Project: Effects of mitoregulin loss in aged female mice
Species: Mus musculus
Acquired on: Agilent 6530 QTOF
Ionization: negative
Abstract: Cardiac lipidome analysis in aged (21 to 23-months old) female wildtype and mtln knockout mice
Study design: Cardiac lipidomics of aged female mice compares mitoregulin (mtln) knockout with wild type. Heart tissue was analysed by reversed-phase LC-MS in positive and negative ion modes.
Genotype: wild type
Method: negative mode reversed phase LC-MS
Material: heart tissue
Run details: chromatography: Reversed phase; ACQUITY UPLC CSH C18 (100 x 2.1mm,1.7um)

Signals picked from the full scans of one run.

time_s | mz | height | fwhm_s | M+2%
412 | 842.5 | 5.6e2 | 6 | -
413 | 876.6 | 1.1e5 | 6 | 11
413 | 744.5 | 2.8e4 | 4 | 26
413 | 786.5 | 9.9e3 | 4 | -
413 | 788.5 | 8.1e3 | 4 | -
413 | 812.5 | 5.6e3 | 4 | -
413 | 720.5 | 2.9e3 | 4 | 13
413 | 800.5 | 2.4e3 | 4 | -
413 | 950.6 | 1.2e3 | 4 | -
413 | 751.5 | 1.2e3 | 9 | -
413 | 559.5 | 1.0e3 | 4 | -
413 | 712.5 | 9.2e2 | 4 | -
413 | 932.5 | 9.0e2 | 6 | -
414 | 659.5 | 6.9e3 | 4 | 9
414 | 838.5 | 4.9e3 | 4 | 25
414 | 806.5 | 1.3e3 | 4 | -
414 | 124.0 | 9.8e2 | 4 | -
414 | 867.5 | 9.6e2 | 6 | -
414 | 778.5 | 8.7e2 | 9 | -
414 | 805.5 | 8.2e2 | 6 | -
414 | 670.5 | 6.9e2 | 3 | -
414 | 804.5 | 5.8e2 | 6 | -
414 | 844.5 | 1.1e4 | 5 | 14
414 | 759.5 | 7.1e3 | 4 | 14
414 | 732.5 | 6.4e3 | 5 | 13
414 | 801.6 | 3.0e3 | 4 | -
414 | 890.6 | 1.0e3 | 5 | -
414 | 799.5 | 8.4e2 | 6 | -
414 | 819.5 | 5.6e2 | 4 | -
414 | 1001.7 | 5.4e2 | 4 | -
415 | 834.5 | 2.3e5 | 4 | 11
415 | 790.5 | 6.0e3 | 4 | 18
415 | 126.9 | 3.6e3 | 6 | -
415 | 980.7 | 1.2e3 | 6 | 29
416 | 621.3 | 4.0e3 | 4 | -
416 | 159.1 | 5.7e2 | 6 | -
416 | 776.5 | 6.3e3 | 6 | -
416 | 623.3 | 2.4e3 | 4 | -
416 | 648.3 | 1.0e3 | 3 | -
416 | 810.6 | 8.1e2 | 6 | -
416 | 149.0 | 6.1e2 | 5 | -
417 | 585.3 | 5.5e5 | 6 | 23
418 | 1632.1 | 7.0e2 | 5 | -
419 | 1608.1 | 3.8e3 | 6 | -
419 | 902.6 | 1.4e3 | 8 | 22
420 | 826.6 | 3.7e5 | 6 | 10
420 | 1568.1 | 6.9e2 | 8 | -
421 | 1544.1 | 1.8e4 | 5 | -
421 | 1649.1 | 7.6e2 | 5 | -
421 | 1667.1 | 6.5e2 | 4 | -
421 | 762.5 | 8.0e5 | 6 | 11
421 | 885.5 | 1.3e5 | 6 | 10
421 | 1526.0 | 2.1e4 | 5 | -
421 | 821.5 | 8.2e3 | 6 | 12
422 | 1634.1 | 1.3e3 | 6 | -
423 | 911.6 | 2.3e3 | 6 | 17
423 | 818.5 | 1.1e3 | 6 | 23
423 | 852.6 | 1.0e5 | 6 | 9
423 | 1570.1 | 4.9e3 | 5 | -
424 | 721.5 | 2.9e3 | 6 | -
424 | 720.5 | 2.4e3 | 6 | -
425 | 1552.0 | 6.4e3 | 4 | -
426 | 1596.1 | 2.0e3 | 5 | -
426 | 1520.1 | 1.2e3 | 6 | -
426 | 1511.0 | 9.6e2 | 5 | -
426 | 772.5 | 6.1e2 | 9 | -
427 | 788.5 | 4.9e5 | 6 | 11
427 | 1578.1 | 8.9e3 | 4 | -
427 | 861.6 | 7.8e3 | 11 | -
427 | 1537.0 | 3.3e3 | 5 | -
427 | 1496.0 | 1.0e3 | 6 | -
427 | 1611.1 | 7.0e2 | 6 | -
428 | 747.5 | 3.0e5 | 6 | 8
428 | 834.6 | 1.3e5 | 6 | -
428 | 1547.1 | 5.7e3 | 6 | 14
428 | 1592.1 | 1.9e3 | 6 | -
428 | 802.6 | 2.5e5 | 6 | 9
428 | 1560.1 | 1.6e3 | 6 | -
428 | 1505.1 | 1.1e3 | 6 | -
428 | 580.5 | 6.1e2 | 6 | -
431 | 810.5 | 3.3e3 | 7 | -
431 | 1586.1 | 5.3e2 | 6 | -
433 | 864.6 | 2.0e4 | 6 | 12
433 | 761.6 | 1.4e3 | 6 | -
433 | 828.6 | 7.6e4 | 6 | 9
433 | 860.6 | 1.2e4 | 6 | -
433 | 814.5 | 2.9e3 | 7 | -
433 | 722.5 | 1.2e3 | 6 | -
434 | 798.5 | 1.7e3 | 4 | -
435 | 738.5 | 5.1e4 | 6 | 7
435 | 998.7 | 2.1e3 | 6 | 24
435 | 890.6 | 6.5e2 | 9 | -
436 | 836.6 | 5.8e4 | 6 | 9
437 | 786.5 | 1.4e3 | 9 | -
438 | 553.5 | 2.1e3 | 6 | -
440 | 764.5 | 7.5e4 | 6 | 8
441 | 797.6 | 5.2e4 | 6 | 8
441 | 852.6 | 2.8e4 | 7 | 15
441 | 862.6 | 5.9e3 | 6 | -
441 | 796.6 | 1.9e3 | 6 | -
